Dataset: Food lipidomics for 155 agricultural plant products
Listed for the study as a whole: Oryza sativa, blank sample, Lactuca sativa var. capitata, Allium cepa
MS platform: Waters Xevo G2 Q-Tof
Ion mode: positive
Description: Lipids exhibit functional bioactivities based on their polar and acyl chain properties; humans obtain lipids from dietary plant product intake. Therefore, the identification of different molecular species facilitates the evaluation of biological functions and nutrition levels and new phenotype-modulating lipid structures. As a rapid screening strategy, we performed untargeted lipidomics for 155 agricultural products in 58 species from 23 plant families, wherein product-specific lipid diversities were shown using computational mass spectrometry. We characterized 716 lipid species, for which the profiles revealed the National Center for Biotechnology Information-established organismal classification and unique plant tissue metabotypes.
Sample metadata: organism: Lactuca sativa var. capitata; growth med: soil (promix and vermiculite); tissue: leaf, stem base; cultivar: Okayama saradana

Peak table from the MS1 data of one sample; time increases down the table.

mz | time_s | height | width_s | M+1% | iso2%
714.5002 | 104 | 4.9e2 | 8 | - | -
410.1821 | 104 | 4.8e2 | 2 | - | -
605.3327 | 104 | 3.7e2 | 5 | - | -
226.1606 | 104 | 3.2e2 | 5 | - | -
681.3228 | 104 | 3.0e2 | 3 | - | -
243.2316 | 105 | 1.5e3 | 5 | 20 | -
589.3686 | 105 | 8.9e2 | 5 | - | -
368.1514 | 105 | 7.7e2 | 5 | - | -
892.4809 | 105 | 4.9e2 | 4 | - | -
659.3700 | 105 | 4.7e2 | 4 | - | -
448.3573 | 105 | 4.3e2 | 4 | - | -
870.4994 | 105 | 4.0e2 | 3 | - | -
599.3166 | 106 | 5.9e2 | 3 | 33 | -
893.5035 | 106 | 5.6e2 | 6 | - | -
656.3601 | 106 | 3.7e2 | 4 | - | -
872.5322 | 106 | 3.6e2 | 4 | - | -
409.1771 | 106 | 1.1e3 | 4 | - | -
856.5289 | 106 | 9.2e2 | 5 | - | -
858.6088 | 106 | 5.5e2 | 3 | 33 | -
621.3067 | 106 | 4.8e2 | 5 | 51 | -
909.4585 | 106 | 3.9e2 | 4 | - | -
411.1861 | 106 | 3.7e2 | 5 | - | -
599.4091 | 106 | 3.4e2 | 4 | - | -
856.5542 | 107 | 1.2e3 | 5 | - | -
584.3565 | 107 | 6.5e2 | 6 | - | -
172.9552 | 107 | 3.6e2 | 4 | - | -
848.4983 | 108 | 5.1e2 | 3 | - | -
617.4180 | 108 | 5.1e2 | 7 | - | -
600.4173 | 108 | 4.9e2 | 10 | - | -
841.5507 | 108 | 3.8e2 | 3 | - | -
858.5787 | 108 | 4.5e2 | 5 | - | -
547.3776 | 108 | 4.2e2 | 4 | - | -
617.4066 | 108 | 3.7e2 | 7 | - | -
604.3999 | 108 | 3.7e2 | 3 | - | -
446.2361 | 108 | 3.7e2 | 8 | - | -
840.5540 | 108 | 3.6e2 | 5 | - | -
603.4070 | 109 | 1.0e3 | 4 | - | -
509.2760 | 109 | 6.7e2 | 5 | - | -
597.3950 | 109 | 5.8e2 | 4 | - | -
518.3478 | 109 | 5.7e2 | 6 | - | -
615.4133 | 109 | 4.4e2 | 6 | - | -
532.3537 | 109 | 3.6e2 | 5 | - | -
612.2157 | 110 | 5.6e2 | 4 | - | -
999.5687 | 111 | 1.5e3 | 4 | 85 | -
616.4134 | 111 | 9.2e2 | 3 | - | -
985.8114 | 111 | 7.3e2 | 5 | - | -
271.2656 | 111 | 5.4e2 | 4 | - | -
991.2971 | 111 | 4.9e2 | 3 | - | -
1004.7970 | 111 | 4.9e2 | 4 | - | -
1332.3973 | 111 | 3.9e2 | 3 | - | -
144.9793 | 112 | 4.0e2 | 4 | - | -
856.5404 | 112 | 3.6e2 | 2 | - | -
985.0534 | 112 | 6.5e2 | 6 | 52 | -
1332.0895 | 112 | 5.6e2 | 2 | - | -
1004.0516 | 112 | 5.4e2 | 2 | 183 | -
407.2530 | 112 | 3.0e2 | 5 | - | -
985.3143 | 112 | 7.5e2 | 4 | - | -
521.3307 | 112 | 5.3e2 | 2 | - | -
998.7960 | 112 | 4.8e2 | 2 | - | -
1339.7410 | 112 | 3.1e2 | 1 | - | -
617.4130 | 113 | 7.0e2 | 4 | - | -
615.2475 | 113 | 5.0e2 | 3 | - | -
539.3239 | 113 | 3.3e2 | 8 | - | -
616.4060 | 113 | 8.4e2 | 2 | - | -
228.2311 | 113 | 6.9e2 | 1 | - | -
1313.4393 | 113 | 3.6e2 | 1 | - | -
534.3699 | 113 | 5.0e2 | 3 | - | -
615.3987 | 113 | 7.1e2 | 9 | - | -
188.9559 | 113 | 6.7e2 | 8 | - | -
633.4123 | 113 | 5.5e2 | 3 | - | -
355.2852 | 113 | 3.8e2 | 3 | - | -
518.3111 | 114 | 5.6e2 | 3 | - | -
149.9333 | 114 | 4.8e2 | 3 | - | -
149.0255 | 114 | 4.0e2 | 11 | - | -
1327.0534 | 114 | 5.1e2 | 2 | - | -
740.4764 | 114 | 4.8e2 | 2 | - | -
996.7938 | 114 | 4.4e2 | 2 | - | -
321.2045 | 114 | 3.3e2 | 2 | - | -
363.3111 | 114 | 4.8e2 | 2 | - | -
597.3846 | 114 | 4.2e2 | 2 | - | -
598.3974 | 114 | 4.2e2 | 2 | - | -
391.2866 | 114 | 4.0e2 | 2 | - | -
144.9821 | 114 | 3.8e2 | 3 | - | -
615.4073 | 114 | 8.5e2 | 3 | - | -
344.3165 | 114 | 4.2e2 | 3 | - | -
170.1232 | 115 | 3.9e2 | 2 | - | -
167.1089 | 115 | 3.4e2 | 3 | - | -
283.2652 | 115 | 3.0e2 | 1 | - | -
712.4965 | 115 | 3.4e2 | 3 | - | -
289.2663 | 115 | 3.3e2 | 8 | - | -
335.2587 | 116 | 6.1e2 | 3 | - | -
300.2918 | 116 | 5.7e2 | 1 | - | -
617.4282 | 116 | 4.4e2 | 3 | - | -
454.2927 | 116 | 1.4e3 | 4 | - | -
647.4432 | 116 | 3.3e2 | 2 | - | -
498.3444 | 117 | 3.9e2 | 4 | - | -
1000.5496 | 117 | 5.0e2 | 5 | - | -
1000.0605 | 117 | 4.9e2 | 5 | - | -
1329.7450 | 117 | 3.1e2 | 5 | - | -
1000.3058 | 118 | 7.0e2 | 5 | - | -
241.2060 | 118 | 4.1e2 | 7 | - | -
856.5361 | 118 | 3.0e2 | 6 | - | -
906.5069 | 118 | 3.0e2 | 6 | - | -
1333.0570 | 118 | 3.0e2 | 5 | - | -
274.1578 | 119 | 1.3e3 | 4 | - | -
297.2105 | 119 | 6.4e2 | 5 | - | -
190.9614 | 119 | 5.5e2 | 3 | - | -
336.2592 | 119 | 4.5e2 | 3 | - | -
1327.0846 | 119 | 4.1e2 | 5 | - | -
297.2031 | 119 | 1.3e3 | 6 | - | -
394.2763 | 119 | 5.8e2 | 5 | - | -
227.1234 | 119 | 3.9e2 | 5 | - | -
391.2277 | 119 | 3.6e2 | 5 | - | -
335.2556 | 120 | 8.9e2 | 3 | - | -
786.5143 | 120 | 7.3e2 | 4 | - | -
243.2131 | 121 | 1.2e3 | 5 | - | -
702.4744 | 121 | 9.3e2 | 5 | - | -
691.4074 | 121 | 6.9e2 | 7 | 55 | -
181.1175 | 121 | 6.2e2 | 4 | - | -
461.1683 | 121 | 3.7e2 | 3 | - | -
183.0939 | 121 | 6.7e2 | 4 | - | -
340.2855 | 121 | 5.1e2 | 5 | - | -
838.5222 | 121 | 3.6e2 | 5 | - | -
702.4938 | 121 | 3.0e2 | 5 | - | -
629.4576 | 121 | 3.0e2 | 7 | - | -
584.4183 | 122 | 8.2e2 | 6 | - | -
691.4169 | 122 | 4.7e2 | 4 | - | -
149.9277 | 122 | 3.7e2 | 4 | - | -
287.2075 | 122 | 3.1e2 | 4 | - | -
287.2189 | 122 | 1.3e3 | 4 | - | -
309.2047 | 122 | 1.0e3 | 3 | - | -
584.4078 | 122 | 5.3e2 | 6 | - | -
310.2158 | 122 | 4.8e2 | 2 | - | -
675.4556 | 122 | 4.4e2 | 6 | - | -
674.4417 | 123 | 1.5e3 | 6 | 49 | -
602.4346 | 123 | 1.3e3 | 4 | - | -
698.4450 | 123 | 7.7e2 | 2 | - | -
611.3826 | 123 | 3.7e2 | 3 | - | -
660.4303 | 123 | 9.4e2 | 4 | - | -
585.4244 | 123 | 5.9e2 | 3 | - | -
888.5573 | 123 | 4.8e2 | 2 | - | -
522.3667 | 124 | 6.3e2 | 3 | - | -
889.5442 | 124 | 5.8e2 | 2 | - | -
813.5032 | 124 | 4.9e2 | 2 | - | -
688.4639 | 124 | 3.4e2 | 6 | - | -
219.1765 | 124 | 3.2e2 | 2 | - | -
611.2122 | 124 | 1.1e3 | 4 | - | -
1127.6208 | 124 | 9.2e2 | 2 | 26 | -
612.2098 | 124 | 8.5e2 | 2 | - | -
1127.9578 | 124 | 7.7e2 | 4 | - | -
701.4888 | 124 | 4.4e2 | 2 | - | -
175.1510 | 124 | 4.2e2 | 2 | - | -
646.4210 | 124 | 4.1e2 | 2 | - | -
690.5132 | 124 | 3.0e2 | 6 | - | -
617.4168 | 125 | 6.5e2 | 3 | - | -
787.4930 | 125 | 3.9e2 | 6 | - | -
610.2093 | 125 | 6.9e2 | 3 | - | -
170.1248 | 125 | 6.2e2 | 3 | - | -
1128.2863 | 125 | 6.2e2 | 2 | - | -
190.9586 | 125 | 5.4e2 | 1 | - | -
599.4007 | 125 | 5.2e2 | 12 | - | -
118.0854 | 125 | 4.6e2 | 2 | - | -
259.2070 | 125 | 1.5e3 | 3 | 17 | -
147.9314 | 125 | 1.1e3 | 12 | - | -
718.4787 | 125 | 3.3e2 | 2 | - | -
337.3305 | 125 | 6.4e2 | 3 | - | -
812.5115 | 125 | 6.1e2 | 4 | - | -
799.4886 | 125 | 5.0e2 | 2 | - | -
672.2767 | 125 | 4.9e2 | 2 | - | -
567.4123 | 126 | 3.2e2 | 2 | - | -
242.2528 | 126 | 3.0e2 | 4 | - | -
798.4971 | 126 | 6.6e2 | 6 | 67 | -
255.2365 | 126 | 4.1e2 | 1 | - | -
324.2901 | 126 | 3.4e2 | 5 | - | -
771.5162 | 126 | 3.2e2 | 3 | - | -
241.1985 | 126 | 4.3e2 | 4 | - | -
600.4210 | 126 | 1.3e3 | 17 | - | -
770.4652 | 126 | 1.0e3 | 3 | - | -
813.5189 | 126 | 4.5e2 | 3 | - | -
616.4207 | 126 | 3.8e2 | 4 | - | -
690.5198 | 126 | 3.7e2 | 2 | - | -
772.5141 | 126 | 3.6e2 | 3 | - | -
700.4489 | 127 | 7.7e2 | 3 | - | -
1127.2629 | 127 | 3.5e2 | 2 | - | -
625.4382 | 127 | 3.3e2 | 1 | - | -
522.3538 | 127 | 8.8e2 | 3 | - | -
700.4616 | 127 | 8.6e2 | 9 | - | -
581.4045 | 127 | 5.4e2 | 3 | - | -
647.4514 | 127 | 4.3e2 | 3 | - | -
603.4209 | 127 | 3.9e2 | 6 | - | -
548.3696 | 128 | 4.1e2 | 7 | - | -
633.4209 | 128 | 8.8e2 | 5 | 33 | -
375.2709 | 128 | 5.6e2 | 5 | 29 | -
179.0694 | 128 | 5.2e2 | 3 | - | -
554.3818 | 128 | 4.6e2 | 3 | - | -
1060.7054 | 129 | 6.5e2 | 3 | - | -
341.3422 | 129 | 5.3e2 | 4 | - | -
615.4041 | 129 | 4.1e2 | 4 | 63 | -
199.1747 | 129 | 3.2e2 | 2 | - | -
588.3650 | 129 | 1.3e3 | 5 | - | -
